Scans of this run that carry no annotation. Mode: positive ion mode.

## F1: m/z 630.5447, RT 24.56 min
#mz	Abund %
67.0240	23.6
69.0151	12.3
79.0990	13.5
81.1030	29.6
82.0461	11.2
83.0581	15.8
85.0760	17.8
91.0051	11.5
92.0530	12.2
93.0780	12.3
94.0610	7.7
95.0770	45.8
96.0570	16.6
97.0471	20.0
98.0790	8.4
105.0520	14.5
106.1200	12.4
109.1170	25.6
110.1470	8.9
111.0900	11.7
119.0420	23.4
120.0981	15.5
121.0590	13.2
123.1350	14.2
133.0800	14.9
134.1190	9.2
135.0861	10.0
203.2150	14.6
204.1230	12.5
205.1140	9.6
269.2420	8.1
271.2410	7.6
341.3330	34.1
342.3500	80.4
343.3390	100.0
344.3451	61.8

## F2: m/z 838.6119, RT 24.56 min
#mz	Abund %
83.0720	1.1
86.0991	10.1
86.9891	1.6
96.9290	1.1
124.8911	2.6
135.0540	1.2
184.0450	100.0
185.0440	32.0
186.0881	26.5
186.9581	4.8
187.9510	1.5
210.1901	1.0
261.0100	1.0
265.0820	1.1
266.9961	2.0
283.2361	1.1
284.1220	3.5
311.2780	1.4
495.7850	1.4
508.4590	1.3
537.7101	1.8
555.4861	1.4
577.4140	1.4
578.5240	18.8
578.9220	4.6
691.4660	1.1
820.5171	2.0

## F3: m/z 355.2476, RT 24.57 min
#mz	Abund %
56.9771	20.7
67.0341	2.7
69.0120	3.1
71.1000	5.9
73.0170	60.4
74.9990	2.0
81.0680	6.2
83.0140	5.7
84.9601	5.8
91.0220	55.8
97.0291	3.4
99.0591	4.2
101.0520	2.2
121.1280	2.6
127.0301	2.3
133.0571	3.2
137.1590	4.6
141.1050	3.1
149.0401	4.2
151.1361	4.1
159.0831	2.3
160.9050	3.5
165.1460	4.1
179.0580	4.3
184.0520	2.1
193.2061	3.1
197.0330	2.9
221.2760	2.6
225.1160	3.5
249.1320	17.9
267.2490	14.7
269.0160	16.7
277.1230	8.2
285.0520	100.0
303.1831	3.6
339.1100	3.2

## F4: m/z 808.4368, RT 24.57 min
#mz	Abund %
86.9020	37.0
183.8380	100.0
185.9580	1.6
339.3980	1.7
496.4330	1.3
504.3921	3.6
522.4641	7.7
526.3420	3.6
625.5830	2.0

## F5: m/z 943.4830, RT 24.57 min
#mz	Abund %
181.0430	24.9
185.0080	42.9
205.0361	33.8
207.0980	19.6
209.0000	23.9
210.9571	48.0
216.9021	22.6
221.0131	34.8
223.0920	31.2
229.0160	53.5
233.0130	20.2
234.9490	17.4
248.9020	17.2
263.0170	23.4
265.0930	53.2
270.8130	35.1
284.9711	39.7
310.7810	19.9
312.9391	25.2
316.8701	24.3
318.8640	22.0
325.0130	17.1
341.3980	100.0
346.9861	24.0
361.2401	72.7
363.1771	22.1
372.9780	32.1
391.0451	35.5
453.3200	21.9
509.1100	20.0
512.2070	23.8
537.2061	28.8
549.4241	18.2
639.1460	17.8
683.5571	18.6
701.4250	26.1

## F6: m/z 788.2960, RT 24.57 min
#mz	Abund %
69.0671	2.9
81.1000	6.3
82.0031	2.3
85.0220	1.7
95.0670	6.7
96.0551	3.1
96.9680	2.5
98.1191	1.7
109.0990	3.3
123.1650	3.1
184.1290	36.7
184.8360	3.3
185.1910	3.2
186.0501	2.1
188.0770	1.5
210.8330	1.3
240.1141	1.2
267.2290	61.2
268.2320	100.0
268.8890	1.5
307.0640	1.5
310.3320	9.6
311.2650	24.5
323.2271	1.3
369.2280	1.6
431.2180	1.6
448.1380	1.7
478.5571	2.4
498.2830	2.6
526.3561	1.2
557.6450	2.8
593.8530	1.6
606.4570	2.6
656.1691	1.5
730.2270	1.6
730.5580	2.0

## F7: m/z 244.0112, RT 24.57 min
#mz	Abund %
54.9571	80.1
56.9710	5.1
58.0060	2.5
73.0950	22.1
81.0120	3.5
83.0090	100.0
85.0230	3.7
91.1080	1.9
93.0780	2.0
95.1120	3.0
96.9821	3.3
103.0611	2.4
109.0470	3.4
110.0740	3.3
111.9590	6.2
119.9821	2.1
121.0781	4.1
123.0970	3.0
129.9440	4.4
132.0450	3.6
141.1051	3.3
155.0310	2.9
157.9870	2.4
159.9880	13.3
162.1270	3.1
163.1091	3.9
170.0660	4.9
180.1580	3.3
184.1400	2.3
185.0650	1.8
188.0190	6.0
198.1381	3.0
216.0810	10.3
226.0781	5.1
227.1141	2.1
234.0961	2.5

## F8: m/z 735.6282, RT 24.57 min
#mz	Abund %
86.1081	5.4
125.0110	1.6
184.0580	100.0
185.0570	42.5
186.0930	30.1
186.9971	4.4

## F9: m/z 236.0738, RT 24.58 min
#mz	Abund %
44.9420	3.2
55.9150	12.6
57.0050	24.1
57.9230	7.4
58.9530	4.1
71.0230	1.4
76.9801	9.5
95.0230	37.9
95.9661	2.3
102.1310	6.3
104.0120	12.2
105.0190	6.8
107.0070	1.8
109.0790	1.3
110.0621	1.7
121.1100	1.8
124.1640	1.8
133.1600	4.3
135.0680	6.1
135.9581	1.2
140.9301	40.4
142.0600	1.4
159.0050	1.7
162.1570	1.8
171.0680	2.2
175.0011	1.7
176.0700	2.2
177.0710	1.3
177.9250	1.2
179.0591	8.5
180.0181	25.7
194.0511	1.4
200.9920	1.7
208.1550	1.4
218.1600	3.4
219.0621	100.0

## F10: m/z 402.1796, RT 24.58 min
#mz	Abund %
57.0050	8.4
72.9980	19.7
73.9670	6.6
90.9901	20.2
99.0350	85.2
100.0990	29.1
108.9910	7.0
129.0110	12.0
139.0660	9.3
148.9690	30.4
149.9361	18.0
156.9700	9.8
164.9440	6.1
167.0200	25.0
167.9360	9.8
171.1180	28.3
185.0251	12.5
221.1760	44.5
222.0141	52.1
223.0840	5.8
225.1060	95.8
226.0901	100.0
227.0541	10.1
227.7720	9.4
239.0661	48.9
240.0390	76.6
258.8581	6.0
281.9871	5.6
295.1500	20.5
296.0580	90.5
299.1410	18.3
300.0550	49.8
312.9831	10.0
314.0570	36.6
346.9940	18.3
347.4090	30.1

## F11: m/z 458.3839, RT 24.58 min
#mz	Abund %
54.9541	8.4
57.0491	7.3
70.9720	10.1
73.9890	7.0
83.0830	9.1
84.9270	5.7
101.0740	10.8
109.0570	18.0
111.0950	24.7
121.1140	13.0
127.1551	100.0
129.0631	13.2
133.0781	17.6
139.0050	8.0
151.0731	5.4
152.9741	17.7
164.8611	8.8
171.1721	12.2
181.1120	43.0
198.9350	16.8
203.0730	45.2
246.9440	5.8
291.1320	10.8
308.2460	67.4
311.1811	6.2
315.1761	9.1
340.3611	7.2
346.3251	7.2
352.2830	9.4
369.1911	6.0
387.2821	12.8
397.0800	5.6
398.6510	5.9
401.3251	10.1
402.0450	8.9
402.3700	28.2

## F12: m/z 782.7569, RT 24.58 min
#mz	Abund %
86.9060	22.5
97.1150	1.6
97.9380	1.3
99.1050	1.9
99.8590	4.1
183.8980	100.0
313.2990	2.7
478.4050	5.7
496.4150	10.9
526.3690	5.3
544.3831	1.3
599.5850	2.6

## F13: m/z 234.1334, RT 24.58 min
#mz	Abund %
42.9590	6.8
44.9380	25.9
54.9750	10.8
57.0321	12.2
66.8940	4.4
68.9591	3.1
70.9810	5.7
83.0950	14.5
89.0790	9.5
93.0961	2.4
96.0660	2.3
99.0680	5.9
101.0450	15.1
106.9520	2.7
109.0570	2.1
111.1111	53.2
114.9790	2.1
117.1081	3.4
120.9551	2.1
121.8650	2.7
126.9521	2.5
129.0530	9.8
135.0621	2.2
137.0780	3.2
145.8830	3.2
146.9930	3.5
155.0830	58.1
173.0430	82.0
177.0760	2.2
177.8250	2.6
198.9390	4.3
203.9470	2.2
206.2160	7.5
216.1791	4.1
217.1030	100.0
234.1331	54.6

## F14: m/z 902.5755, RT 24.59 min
#mz	Abund %
86.0230	30.5
104.9041	13.5
119.0010	14.7
123.0310	18.4
174.9060	9.8
184.0220	100.0
226.2130	10.2
236.2281	14.3
303.9130	30.4
304.3270	15.8
320.9810	23.0
339.3970	9.9
341.2501	70.4
341.7551	42.7
345.0810	14.3
407.2120	12.6
431.0991	12.0
451.5500	21.6
462.0680	16.5
476.0770	10.4
490.9130	17.2
492.3270	15.2
526.4080	41.6
529.9521	31.8
578.2470	10.7
599.4900	18.3
618.3530	14.8
627.5000	87.6
627.8120	45.7
629.1340	11.4
683.4890	16.2
692.5050	11.8
718.4950	10.7
782.3670	12.2
860.3701	11.9
879.0110	15.8

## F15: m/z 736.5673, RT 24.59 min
#mz	Abund %
86.0500	4.4
125.0510	2.3
184.0730	100.0
185.0201	19.2
186.1250	16.5
186.9460	1.8
314.2580	1.5
368.4190	3.9

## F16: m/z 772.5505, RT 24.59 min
#mz	Abund %
69.0470	7.1
83.0160	8.3
85.0560	4.9
93.1211	3.6
97.0450	5.5
146.8730	5.1
149.0770	5.4
157.1130	2.9
184.0260	100.0
185.0350	28.0
186.1080	11.7
198.0760	2.9
221.1420	7.7
224.9220	7.1
225.9390	6.5
239.0070	19.1
240.0290	3.2
268.3021	12.6
269.1030	5.8
295.2751	12.1
298.9481	3.2
314.3690	6.1
369.2780	4.9
490.0461	19.6
490.5750	6.2
491.0730	19.9
508.9460	7.6
533.9120	3.4
534.2260	9.2
648.6650	3.3
649.2361	3.3
649.5740	17.0
713.4980	2.6
729.3080	6.0
755.3890	3.0
756.2501	2.7

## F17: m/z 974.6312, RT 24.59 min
#mz	Abund %
85.0250	3.3
88.0490	100.0
97.0260	4.0
99.0560	4.2
111.0601	8.1
123.0750	6.7
146.9950	8.9
155.0710	3.7
184.0910	3.8
187.0870	5.6
209.2060	4.5
289.7531	3.5
291.0861	3.2
341.3790	28.6
341.7670	4.3
361.4430	3.5
386.9700	3.8
395.3141	4.5
399.9420	3.4
412.0770	3.1
426.3000	4.2
467.1410	3.3
484.1761	4.9
511.0040	5.6
549.4760	3.5
627.4840	33.5
627.7930	14.0
628.3571	5.4
631.6880	5.4
650.4241	4.3
702.3491	3.4
772.6210	3.4
796.9650	3.4
804.6370	7.9
830.7090	3.0
920.7220	7.2

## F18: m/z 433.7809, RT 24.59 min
#mz	Abund %
57.0091	21.9
58.0670	12.5
78.8830	8.0
81.0470	59.0
84.0510	19.2
94.8651	16.7
98.9560	75.1
143.0441	49.0
145.0181	8.9
154.9960	8.3
159.0371	23.0
164.9941	19.1
183.8520	17.2
184.1770	52.8
193.2440	31.5
202.0080	100.0
208.7691	8.5
210.0960	13.1
210.9700	18.7
216.1150	19.4
234.2770	11.2
245.0630	26.0
284.9990	25.9
285.3400	28.0
297.7110	21.9
302.2860	14.4
317.8410	10.7
334.6840	30.3
335.0890	8.3
339.2310	10.9
361.8850	13.1
371.7990	20.3
376.2500	9.5
383.3781	14.7
385.3850	10.7
415.7570	12.3

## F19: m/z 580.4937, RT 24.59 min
#mz	Abund %
67.0530	2.6
68.9861	4.5
81.0630	8.6
83.1051	3.4
85.0390	1.5
95.0000	5.2
97.1200	6.3
104.1160	2.5
107.0700	2.2
109.1260	6.0
121.1041	4.8
123.1110	4.2
125.1351	1.7
135.0830	7.1
137.0540	3.0
139.0571	1.5
147.0480	1.7
149.1690	4.6
161.1801	1.6
177.1330	1.6
184.0851	9.5
189.1370	2.2
191.0900	3.4
209.1560	5.2
245.1480	3.9
263.2310	5.3
282.7870	1.8
283.1790	99.0
283.7050	1.5
337.3480	100.0
398.1930	1.3
527.4670	2.8
545.4661	70.4
546.2600	3.4
562.3070	1.5
563.3961	3.0

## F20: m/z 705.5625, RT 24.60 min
#mz	Abund %
86.0701	3.5
87.1100	1.0
124.9560	1.6
184.0641	100.0
185.0291	32.0
186.0550	13.1

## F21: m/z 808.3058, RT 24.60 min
#mz	Abund %
183.8580	100.0
186.0110	1.2
496.3651	1.1
504.3300	1.3
522.4191	2.5
526.3760	1.4
625.6050	1.1

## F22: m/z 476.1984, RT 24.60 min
#mz	Abund %
86.0090	37.9
88.0400	27.6
95.0880	18.2
123.1000	30.4
142.1450	61.5
149.0410	32.8
149.9000	27.5
151.0361	16.5
168.0600	18.3
202.0970	36.2
220.9370	18.3
222.0170	45.1
222.8700	20.6
223.2240	45.2
224.9721	27.5
226.0920	32.1
227.0121	40.3
228.1451	23.3
239.0600	38.0
239.9710	26.2
241.2410	16.2
242.2770	19.1
296.3491	27.0
297.0690	45.3
298.1090	45.6
299.1200	35.4
299.8960	25.5
301.0081	30.1
302.0420	36.1
355.9290	20.5
369.9620	19.1
371.0201	16.9
372.1410	100.0
384.7541	16.8
420.2331	25.1
461.3930	23.3

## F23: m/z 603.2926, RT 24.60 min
#mz	Abund %
66.9810	35.0
69.0041	55.3
70.9951	14.2
78.9940	6.6
81.0210	62.1
83.1170	63.8
85.0020	18.1
93.0570	19.2
95.0641	87.5
97.1151	48.6
107.0971	18.2
109.1120	55.8
111.1470	36.6
121.0691	48.2
123.1250	25.7
133.0941	5.9
135.1210	56.5
137.1051	10.7
139.0820	4.7
149.0880	35.3
153.0700	15.7
154.9971	19.1
163.0670	11.0
165.1050	13.5
177.2051	6.9
189.1140	4.3
203.1661	5.1
205.1780	5.1
247.2160	37.7
259.1430	5.7
265.2401	100.0
269.2090	19.7
287.2701	28.5
361.1001	7.4
361.4190	6.9
441.2520	6.0

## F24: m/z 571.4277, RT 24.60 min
#mz	Abund %
67.0390	10.1
67.9800	2.4
69.0110	15.0
70.0020	4.0
70.9990	19.7
72.0890	6.2
81.0431	17.5
82.0611	4.5
83.0870	12.6
83.9840	4.5
89.1230	4.0
93.0320	4.6
95.0670	26.4
97.0741	9.0
99.0800	4.1
100.9870	3.1
109.0711	16.2
111.0841	10.5
112.0340	3.1
121.0580	10.9
122.0321	3.3
123.0171	9.5
135.1331	9.3
136.1581	3.2
137.1720	5.4
149.0880	4.2
158.1351	2.9
184.0921	7.7
225.1440	14.8
226.1940	7.6
255.3031	4.6
272.3021	11.4
273.3300	12.6
403.3100	11.3
459.3630	100.0
515.4180	53.1

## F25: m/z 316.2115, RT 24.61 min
#mz	Abund %
54.9450	43.5
56.9700	29.2
68.9480	19.2
71.0070	30.5
72.9191	13.0
81.0000	28.7
83.1020	17.0
85.0700	18.2
91.0170	15.8
95.0750	11.8
97.0741	32.5
99.0430	9.5
102.0620	48.4
104.9050	14.7
108.9920	11.0
111.0680	12.9
121.0351	12.3
122.0831	20.1
123.1350	38.5
139.0870	47.2
140.1170	28.7
142.9861	13.6
149.1771	17.4
153.0890	11.4
158.9960	11.1
160.1640	15.3
176.0801	44.9
203.0870	30.3
204.1440	38.5
216.1620	100.0
225.1320	12.3
226.0590	19.7
227.1051	19.1
228.2781	17.3
259.9001	14.6
298.1490	15.5

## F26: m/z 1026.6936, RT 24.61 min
#mz	Abund %
83.9250	1.5
103.9790	3.1
109.1200	1.8
183.0470	2.8
184.0281	6.0
216.0930	2.2
256.2570	5.9
266.1230	5.1
285.0910	1.4
294.2050	1.4
302.1830	2.5
345.0800	1.4
361.0770	1.4
416.0141	3.7
442.3011	1.6
463.0170	1.2
478.3290	1.2
495.3500	2.0
504.6050	3.2
522.1110	1.7
522.5610	100.0
523.0261	4.5
523.4240	1.9
523.9100	1.5
540.5540	26.2
576.3290	4.5
583.1000	1.6
585.1100	2.1
599.4010	2.3
621.3741	2.0
667.6470	1.2
686.8370	4.2
715.6450	1.4
729.8530	1.5
970.6560	1.4
1008.5621	2.6

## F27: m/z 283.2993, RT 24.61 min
#mz	Abund %
54.8951	10.2
56.9861	1.8
69.0390	1.4
83.1190	1.4
88.1040	36.8
142.0580	100.0

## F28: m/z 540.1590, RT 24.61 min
#mz	Abund %
73.0571	6.5
88.9141	9.0
104.1100	3.8
123.1111	18.7
148.9830	5.6
150.9440	5.5
166.8800	8.2
168.8990	6.5
223.0961	7.4
224.8430	8.5
225.1490	4.9
241.1451	7.7
282.8710	6.9
283.2031	8.7
284.3070	5.7
285.1940	6.4
299.0991	15.7
300.1430	17.4
301.0450	45.3
302.0431	39.2
302.9760	22.0
340.3140	100.0
346.6570	4.8
347.0361	5.3
348.8130	7.0
356.8080	4.3
360.7660	5.0
363.0121	10.1
385.8351	8.9
413.7300	9.9
417.0660	9.6
418.9351	33.8
484.5200	4.5
506.9151	6.5
507.2810	7.2
522.5551	6.6

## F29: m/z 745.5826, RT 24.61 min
#mz	Abund %
86.0360	4.1
119.0731	1.0
124.9730	1.9
146.9801	22.1
184.1010	100.0
184.9601	23.1
186.0740	4.4
313.3670	5.4
489.1071	1.2
489.5061	1.3
599.5121	6.1
621.5720	62.9
622.8110	1.0

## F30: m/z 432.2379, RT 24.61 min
#mz	Abund %
56.9370	43.3
68.8920	16.4
71.0250	66.6
74.9370	6.8
81.1010	17.6
83.1050	17.3
84.9741	43.3
87.0191	8.9
97.1170	25.8
98.9850	57.4
109.0891	5.1
111.1290	33.3
119.0981	100.0
119.9600	41.9
121.0050	5.9
123.0830	11.0
125.0760	9.4
129.0870	5.3
135.0730	27.3
136.0211	22.9
141.1250	17.0
149.0850	48.9
151.0850	25.3
165.1371	5.8
167.0590	27.0
167.8081	6.5
191.1001	9.1
209.1430	8.3
211.0580	12.3
227.1131	5.9
265.1320	6.8
282.1761	6.3
321.2260	7.3
377.1750	12.6
391.4160	9.6
415.2281	10.0

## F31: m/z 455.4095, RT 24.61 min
#mz	Abund %
55.0230	10.3
57.0370	20.1
69.0930	8.3
71.0490	22.3
80.9731	24.2
82.9860	61.0
87.0491	8.0
95.1111	20.9
97.1160	12.9
99.0500	9.3
101.1260	12.7
123.0710	13.7
128.9510	26.2
139.0710	17.8
149.0711	15.6
156.9610	81.1
167.0951	8.1
175.0771	100.0
185.2261	12.7
203.2441	8.6
211.2130	11.7
213.0341	13.4
228.2790	12.6
231.0910	89.9
243.1331	8.0
250.1800	11.7
285.0211	7.8
323.2941	12.3
342.8740	20.9
353.2170	12.2
399.0740	44.0
399.4010	13.0
399.7400	12.8
411.1610	8.4
419.2080	11.4
437.3150	15.7

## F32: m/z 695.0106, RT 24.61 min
#mz	Abund %
215.0530	9.8
222.9880	14.5
287.2161	13.1
322.9510	11.7
376.6840	9.4
385.7090	10.5
386.9620	34.4
389.2380	9.6
400.7241	26.6
428.6750	37.8
429.0710	14.5
442.8080	14.5
455.1910	9.5
470.7940	60.9
471.1500	34.8
484.7831	12.8
485.8810	26.9
486.8290	33.6
503.0291	10.2
511.7060	12.0
512.0220	27.7
512.9540	82.0
516.7230	11.5
527.4340	56.8
527.9050	48.6
541.8331	12.4
554.1600	16.0
554.6411	32.5
554.9971	100.0
559.1121	10.9
587.0090	37.8
605.4650	9.7
626.9581	11.8
632.7630	12.9
633.0751	16.6
637.1040	17.3

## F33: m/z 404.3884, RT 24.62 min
#mz	Abund %
73.0010	7.7
83.0820	4.7
95.0310	5.5
97.0910	5.2
99.0410	10.1
135.1590	15.5
147.0170	14.7
149.0261	12.1
151.1150	6.6
161.1550	13.9
168.9660	8.0
175.2010	7.5
189.2190	6.7
203.1330	9.9
215.2010	4.9
217.2230	5.4
219.1730	8.2
221.1990	9.0
222.2550	5.1
222.9600	14.5
224.9610	20.0
226.2890	4.7
227.0200	23.7
229.0230	6.9
239.1591	4.9
241.0450	15.6
243.2030	15.5
257.3200	4.5
259.3201	5.6
297.1570	16.3
299.2390	4.5
300.9340	13.3
313.2430	5.3
315.0730	5.6
348.1570	7.8
369.3730	100.0

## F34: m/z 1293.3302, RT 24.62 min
#mz	Abund %
97.0520	14.8
102.0820	4.9
103.9470	4.5
126.1581	5.1
164.9670	4.6
168.1771	22.2
224.1830	15.1
268.3130	35.4
294.2760	55.2
395.0860	6.5
462.9460	8.5
485.7510	7.9
490.0041	100.0
490.7180	6.3
502.6030	7.0
505.7630	7.6
522.0621	22.9
534.0710	61.7
588.0350	4.4
604.0920	5.0
606.7060	5.9
616.0110	6.4
623.2371	7.2
646.0790	9.7
646.5350	11.4
660.8730	5.5
674.6340	13.5
686.4230	15.2
702.0920	18.3
716.6640	6.8
747.3160	7.1
754.3000	5.7
772.1990	76.5
881.0850	6.3
1086.2891	14.4
1200.5820	6.1

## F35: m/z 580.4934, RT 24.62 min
#mz	Abund %
66.9850	22.9
69.0310	21.9
79.0130	15.3
80.9481	33.6
91.1070	9.1
93.0700	21.2
95.0740	35.5
97.0641	31.2
105.0240	8.2
107.0990	17.5
109.0480	26.1
110.9780	17.3
117.0081	9.6
123.0990	16.8
131.0391	8.5
133.0220	11.3
135.1480	23.2
146.9580	6.6
163.1290	7.7
185.1090	8.9
197.0391	16.1
201.1061	7.2
245.0630	6.2
263.2760	8.8
279.2000	64.7
283.2331	100.0
284.1940	83.0
325.2930	6.7
337.2461	50.2
338.3030	52.8
339.3621	12.3
411.2260	21.4
469.2880	20.8
525.4050	43.6
545.6010	6.3
546.4820	91.3

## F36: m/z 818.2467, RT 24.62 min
#mz	Abund %
73.9400	1.1
86.0741	4.4
104.0701	2.0
124.9780	2.3
184.1100	100.0
185.0150	16.2
258.2150	25.9
259.2570	29.9
299.0610	2.6
355.0260	1.8
359.9830	1.1
416.0961	1.0
636.5290	2.9

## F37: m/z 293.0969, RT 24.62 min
#mz	Abund %
57.0480	15.2
58.9870	5.6
69.0030	4.5
70.9470	9.2
81.1151	6.0
85.0300	2.4
92.9820	2.7
94.9710	4.4
101.0141	63.2
106.9981	7.0
109.0980	6.6
111.0790	6.4
112.8740	3.0
121.0281	2.6
122.9940	100.0
137.0160	4.1
138.9960	2.8
149.0050	24.6
153.0301	2.8
169.1590	3.0
175.1770	3.9
177.0381	4.0
193.1131	3.3
195.1371	2.8
197.0840	14.5
205.2491	3.2
209.0250	4.4
219.2230	3.4
223.0890	2.4
233.0720	6.5
236.9210	3.0
237.2470	2.8
250.9791	3.8
257.2110	4.9
274.9741	3.6
275.2980	2.4

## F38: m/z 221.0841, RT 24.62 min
#mz	Abund %
44.9711	3.2
54.9920	2.0
56.9280	3.4
58.8900	1.4
62.9530	1.9
69.0101	2.7
73.0230	16.7
73.9990	3.6
75.0240	7.5
81.0300	1.9
83.0870	1.8
89.0411	2.7
91.0830	17.0
92.0950	2.5
93.0441	8.3
95.0831	4.6
97.1210	2.4
104.9041	2.1
107.0380	3.5
109.0680	2.7
111.1280	3.0
121.0210	4.8
123.1510	3.2
135.0280	4.8
138.9900	1.9
145.1010	1.9
149.0520	100.0
163.1260	3.6
165.1380	1.3
167.0291	1.1
176.9080	6.2
181.0780	5.1
187.0440	1.2
195.1430	2.6
205.1080	2.2
209.0161	7.3

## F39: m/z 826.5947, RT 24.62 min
#mz	Abund %
87.0020	1.1
124.9030	1.1
146.9541	15.5
184.0311	52.3
185.0361	7.2
186.1120	1.9
478.2521	1.0
513.2590	2.8
550.3011	1.1
577.5361	1.0
623.5881	10.4
645.6090	100.0
661.7400	1.0
687.5411	1.2
760.6310	1.1
769.5420	26.0

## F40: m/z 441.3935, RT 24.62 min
#mz	Abund %
56.9110	9.6
66.9330	4.6
70.9900	4.5
81.0170	10.7
83.0050	6.5
95.1241	6.2
97.1150	5.2
98.9850	100.0
101.0821	15.6
109.0360	8.6
111.0900	18.2
119.1231	3.7
121.0271	6.8
123.0920	5.3
127.0831	3.2
129.0510	14.7
139.0680	2.6
146.9780	3.0
153.0160	8.0
159.0640	21.6
181.0771	11.7
202.0931	4.0
203.1020	4.0
216.0350	2.7
227.0561	3.1
247.2831	3.0
265.2201	9.5
284.2100	3.5
315.1821	8.9
332.3840	3.3
352.1460	38.6
371.6920	9.4
381.3781	25.2
385.4450	5.5
399.8130	3.7
423.3331	4.0

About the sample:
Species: Homo sapiens
Instrument: Orbitrap Eclipse
Method: MS/MS in quadrupole linear ion trap
Material: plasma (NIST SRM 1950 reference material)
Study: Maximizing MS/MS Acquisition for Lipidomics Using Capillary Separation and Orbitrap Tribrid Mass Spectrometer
